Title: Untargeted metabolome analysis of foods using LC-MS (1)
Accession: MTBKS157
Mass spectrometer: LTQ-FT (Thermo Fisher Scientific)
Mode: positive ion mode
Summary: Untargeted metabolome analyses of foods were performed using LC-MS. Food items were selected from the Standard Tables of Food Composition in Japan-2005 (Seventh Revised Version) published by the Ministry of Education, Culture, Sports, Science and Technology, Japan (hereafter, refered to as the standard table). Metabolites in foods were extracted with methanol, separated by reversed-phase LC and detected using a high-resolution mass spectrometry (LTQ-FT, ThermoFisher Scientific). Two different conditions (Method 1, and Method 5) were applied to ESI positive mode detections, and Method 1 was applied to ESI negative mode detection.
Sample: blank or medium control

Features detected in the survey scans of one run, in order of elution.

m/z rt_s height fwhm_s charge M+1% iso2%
422.293 4275 3.2e3 65 - - -
357.245 4275 2.8e3 14 - - -
396.259 4275 2.3e3 39 - - -
346.259 4277 5.1e3 14 - - -
355.230 4277 4.8e3 12 - - -
327.271 4277 3.8e3 27 - - -
424.983 4277 2.1e3 19 - - -
378.248 4279 5.4e3 58 - - -
373.240 4279 4.1e3 10 - - -
1110.322 4279 2.3e3 14 - - -
345.282 4279 2.3e3 86 - - -
355.229 4284 4.1e3 13 - - -
297.242 4284 3.6e3 17 - - -
357.245 4284 3.1e3 23 - - -
392.287 4284 2.9e3 23 - - -
362.253 4284 2.3e3 77 - - -
690.588 4286 3.5e3 15 - - -
341.250 4288 5.5e3 23 1 29 -
311.221 4288 3.9e3 29 - - -
376.287 4288 2.9e3 64 - - -
295.226 4288 2.2e3 37 - - -
613.826 4290 3.9e3 19 - - -
1381.049 4290 2.8e3 23 - - -
392.227 4290 2.6e3 29 - - -
690.555 4292 3.7e3 11 - - -
355.230 4296 4.3e3 41 - - -
394.298 4296 2.6e3 33 - - -
394.605 4296 2.4e3 35 - - -
387.219 4296 2.3e3 49 - - -
329.232 4296 2.1e3 54 - - -
394.602 4298 2.4e3 15 - - -
365.272 4298 2.4e3 19 - - -
458.278 4298 2.3e3 23 - - -
359.261 4302 5.4e3 72 - - -
376.287 4302 3.5e3 21 - - -
332.279 4302 2.7e3 27 - - -
1110.354 4304 2.8e3 19 - - -
360.274 4304 2.4e3 56 - - -
1221.989 4304 2.2e3 16 - - -
341.250 4306 5.5e3 25 - - -
390.267 4306 3.7e3 41 - - -
413.233 4306 2.6e3 50 - - -
313.237 4306 2.3e3 39 - - -
369.224 4306 2.3e3 25 - - -
517.591 4306 2.1e3 123 - - -
426.288 4308 4.5e3 37 - - -
613.818 4308 3.6e3 27 - - -
394.298 4308 2.6e3 16 - - -
297.242 4310 4.1e3 39 - - -
440.267 4310 3.5e3 19 - - -
325.210 4310 2.5e3 33 - - -
360.238 4312 3.3e3 21 - - -
373.240 4314 4.9e3 45 1 31 -
327.271 4317 3.4e3 47 - - -
359.261 4319 4.2e3 22 - - -
552.459 4319 3.2e3 19 - - -
199.987 4319 2.8e3 17 - - -
502.237 4319 2.5e3 12 - - -
613.842 4321 4.8e3 40 - - -
424.972 4321 3.4e3 29 - - -
388.182 4321 3.0e3 8 - - -
789.219 4321 2.9e3 21 - - -
394.617 4321 2.8e3 17 - - -
198.185 4321 2.6e3 121 - - -
413.233 4321 2.2e3 17 - - -
343.211 4321 2.2e3 49 - - -
450.221 4323 2.1e3 14 - - -
518.088 4325 3.8e3 324 - - -
794.447 4325 2.5e3 8 - - -
449.378 4325 2.4e3 80 - - -
343.266 4327 5.6e3 30 - - -
1381.092 4327 3.2e3 17 - - -
271.189 4327 2.9e3 16 - - -
406.212 4327 2.8e3 16 - - -
280.248 4327 2.1e3 27 - - -
357.245 4329 3.8e3 41 - - -
613.854 4329 2.8e3 21 - - -
552.468 4329 2.3e3 10 - - -
1110.368 4331 2.9e3 37 - - -
325.201 4331 2.8e3 22 - - -
811.298 4331 2.5e3 18 - - -
285.133 4331 2.1e3 18 - - -
457.232 4333 2.5e3 16 - - -
451.068 4333 2.5e3 90 - - -
488.264 4333 2.5e3 10 - - -
404.200 4335 5.8e3 20 1 27 -
346.258 4335 5.5e3 8 - - -
613.831 4335 5.0e3 32 - - -
750.442 4335 4.4e3 22 - - -
552.450 4335 3.5e3 20 - - -
789.205 4335 2.9e3 16 - - -
794.451 4335 2.9e3 12 - - -
394.611 4335 2.8e3 30 - - -
471.249 4335 2.6e3 16 - - -
425.136 4337 4.2e3 18 - - -
271.188 4337 2.6e3 37 - - -
295.226 4337 2.4e3 59 - - -
394.298 4337 2.4e3 20 - - -
460.377 4337 2.2e3 10 - - -
433.240 4337 2.2e3 24 - - -
